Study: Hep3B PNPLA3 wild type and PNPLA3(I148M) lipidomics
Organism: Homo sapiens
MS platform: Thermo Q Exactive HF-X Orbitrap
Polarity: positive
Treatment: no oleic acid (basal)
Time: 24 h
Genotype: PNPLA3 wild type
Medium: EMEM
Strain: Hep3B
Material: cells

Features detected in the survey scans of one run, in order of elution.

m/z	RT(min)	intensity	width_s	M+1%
1476.995	18.83	5.2e5	15	-
1424.394	18.83	5.0e5	4	113
892.794	18.84	9.6e5	5	-
920.757	18.86	1.2e6	8	-
858.692	18.86	5.9e5	6	-
840.764	18.86	5.6e5	5	47
800.683	18.86	4.9e5	41	-
968.772	18.87	1.7e6	5	-
854.723	18.87	1.2e6	10	62
866.779	18.87	1.2e6	5	57
868.793	18.87	1.0e6	6	50
969.770	18.89	2.1e6	5	52
947.710	18.89	1.2e6	4	58
1451.994	18.90	3.8e6	8	87
804.710	18.90	2.2e6	28	70
488.482	18.90	4.9e5	3	-
1473.972	18.92	1.9e6	10	90
1404.989	18.92	1.4e6	11	105
599.503	18.92	9.5e5	11	45
680.691	18.92	5.8e5	5	-
778.691	18.93	3.8e6	20	58
783.645	18.93	7.7e5	19	70
1413.979	18.93	5.4e5	10	-
809.662	18.93	5.0e5	14	-
1431.005	18.96	4.2e6	11	74
893.796	18.96	5.7e5	15	-
898.758	18.96	5.1e5	6	84
821.662	18.98	4.4e6	5	60
847.676	18.98	2.7e6	7	66
837.637	18.98	1.4e6	4	63
940.882	18.98	4.7e5	6	82
873.694	18.99	1.7e6	5	61
896.711	18.99	9.3e5	4	66
866.778	18.99	8.8e5	9	-
863.651	18.99	7.5e5	7	69
889.668	18.99	6.3e5	7	-
795.647	19.01	1.8e6	4	48
811.621	19.01	6.6e5	4	56
1479.014	19.02	8.5e5	6	38
907.725	19.02	5.8e5	11	87
1495.036	19.04	5.7e6	11	91
1457.020	19.04	4.0e6	9	98
367.336	19.04	8.9e5	6	-
813.636	19.05	5.1e6	17	59
848.733	19.05	3.4e6	12	60
1366.974	19.05	7.8e5	13	105
835.756	19.05	7.7e5	12	-
1572.337	19.05	7.1e5	8	-
682.614	19.05	6.4e5	6	-
297.242	19.05	5.6e5	8	-
760.674	19.05	5.6e5	10	-
703.539	19.05	5.0e5	58	-
659.600	19.05	4.7e5	10	-
787.621	19.07	5.5e6	7	54
822.716	19.07	4.8e6	7	56
369.351	19.07	2.2e6	9	-
808.739	19.07	2.0e6	7	51
1541.365	19.07	1.8e6	5	105
906.754	19.07	1.4e6	11	69
1546.319	19.07	1.4e6	7	137
1567.382	19.07	9.0e5	6	113
1537.281	19.07	6.1e5	4	-
709.621	19.07	5.5e5	6	-
1439.995	19.07	5.5e5	16	-
1375.964	19.07	5.4e5	10	-
687.568	19.07	5.3e5	4	-
549.487	19.08	5.4e6	7	41
493.425	19.08	4.4e6	7	34
547.471	19.08	3.8e6	10	36
467.409	19.08	3.7e6	6	27
796.698	19.08	2.3e6	4	47
854.722	19.08	2.1e6	5	55
1515.350	19.08	2.0e6	5	111
994.785	19.08	2.0e6	5	86
1402.981	19.08	1.8e6	12	-
1520.303	19.08	1.7e6	5	114
1489.333	19.08	1.3e6	5	92
1494.289	19.08	1.1e6	5	108
1001.904	19.08	6.1e5	36	-
520.508	19.10	3.7e6	5	44
523.472	19.10	3.2e6	6	40
1392.989	19.10	3.0e6	12	80
761.607	19.10	2.5e6	5	40
802.764	19.10	1.5e6	8	66
750.695	19.10	1.0e6	5	-
724.682	19.10	1.0e6	5	-
776.749	19.10	9.9e5	5	-
782.722	19.10	8.7e5	5	-
1424.964	19.10	8.7e5	15	-
878.817	19.10	6.7e5	8	-
744.696	19.10	6.7e5	17	-
772.935	19.10	6.1e5	5	-
760.522	19.10	6.0e5	6	-
313.143	19.10	5.3e5	127	-
350.326	19.10	5.2e5	12	-
973.725	19.11	8.2e5	4	74
923.711	19.11	7.2e5	6	75
512.300	19.11	6.4e5	76	-
804.778	19.13	2.4e6	6	63
778.763	19.13	2.3e6	5	53
1573.340	19.13	8.1e5	7	-
790.588	19.13	5.5e5	35	-
944.769	19.14	3.9e6	10	79
1401.978	19.14	2.2e6	12	-
831.727	19.14	1.6e6	14	-
282.279	19.14	1.1e6	93	-
1423.957	19.14	9.7e5	13	-
904.831	19.14	5.6e5	19	-
1427.994	19.16	6.3e6	10	79
1449.973	19.16	2.5e6	9	94
704.630	19.16	1.2e6	231	-
1483.035	19.16	9.7e5	8	81
1403.985	19.16	8.5e5	9	-
949.725	19.16	6.2e5	4	-
1376.967	19.16	4.7e5	10	-
575.503	19.17	2.9e6	16	40
518.493	19.17	1.8e6	4	35
519.440	19.17	1.4e6	14	39
892.738	19.17	1.4e6	5	65
873.693	19.20	5.5e6	5	49
847.677	19.20	4.6e6	5	56
889.668	19.20	1.8e6	5	58
898.753	19.20	1.5e6	5	-
863.650	19.20	1.2e6	4	69
546.285	19.20	6.2e5	53	-
925.769	19.22	6.7e5	6	-
817.710	19.24	1.9e6	6	-
1454.010	19.26	5.2e6	10	79
601.518	19.26	2.6e6	14	-
755.695	19.26	2.3e6	5	-
1475.986	19.26	2.3e6	10	81
724.681	19.26	1.5e6	4	-
717.611	19.26	1.2e6	70	-
698.666	19.26	1.0e6	4	-
821.663	19.26	5.6e5	4	-
577.519	19.27	2.3e6	5	43
467.315	19.27	1.5e6	4	-
645.488	19.27	1.5e6	5	42
671.503	19.27	1.4e6	4	-
1656.394	19.27	1.3e6	5	51
399.252	19.27	1.1e6	7	-
441.299	19.27	9.1e5	4	-
591.441	19.27	8.5e5	4	-
425.399	19.27	7.0e5	4	-
1655.391	19.27	6.5e5	4	-
330.264	19.27	6.0e5	27	-
936.743	19.29	3.8e6	4	56
901.647	19.29	3.2e6	5	71
781.613	19.29	1.6e6	5	52
1250.134	19.29	1.6e6	5	72
603.440	19.29	1.5e6	5	36
713.550	19.29	1.3e6	5	54
535.378	19.29	1.3e6	5	37
577.425	19.29	1.1e6	4	-
739.569	19.29	9.6e5	9	56
1743.403	19.29	9.1e5	4	-
761.587	19.29	8.8e5	28	55
664.696	19.29	7.9e5	5	-
523.378	19.29	7.7e5	4	-
455.315	19.29	7.6e5	4	-
509.362	19.29	7.5e5	4	-
313.274	19.29	6.1e5	11	-
767.596	19.29	5.5e5	4	-
1230.166	19.29	5.1e5	4	73
830.724	19.30	2.8e6	7	-
551.503	19.30	2.1e6	5	36
602.522	19.30	1.2e6	15	-
1267.159	19.30	1.0e6	5	83
933.772	19.30	6.7e5	15	-
707.491	19.30	5.4e5	26	-
876.800	19.30	5.2e5	17	-
789.622	19.30	5.0e5	5	-
996.801	19.32	2.3e6	8	77
949.725	19.32	2.3e6	5	64
965.698	19.32	8.6e5	4	76
1407.004	19.32	7.7e5	12	90
504.040	19.32	7.4e5	49	-
214.421	19.32	7.4e5	15	-
1000.799	19.32	5.2e5	4	-
975.740	19.33	9.2e5	6	71
958.785	19.33	7.0e5	7	-
536.437	19.33	6.7e5	5	-
679.634	19.33	6.5e5	53	-
537.443	19.33	6.0e5	4	-
1239.129	19.35	5.0e5	4	-
745.656	19.36	6.2e6	189	-
1433.020	19.36	2.0e6	12	94
900.764	19.36	1.6e6	9	78
827.652	19.36	1.5e6	14	50
790.691	19.36	4.8e5	5	-
811.678	19.38	5.0e6	15	56
1459.036	19.38	3.8e6	10	78
1497.052	19.38	3.2e6	11	84
839.652	19.38	2.8e6	11	54
535.471	19.38	2.3e6	7	37
874.749	19.38	2.1e6	7	49
862.747	19.38	1.6e6	14	49
545.456	19.38	1.1e6	8	44
561.487	19.38	1.1e6	8	48
508.444	19.38	6.9e5	5	-
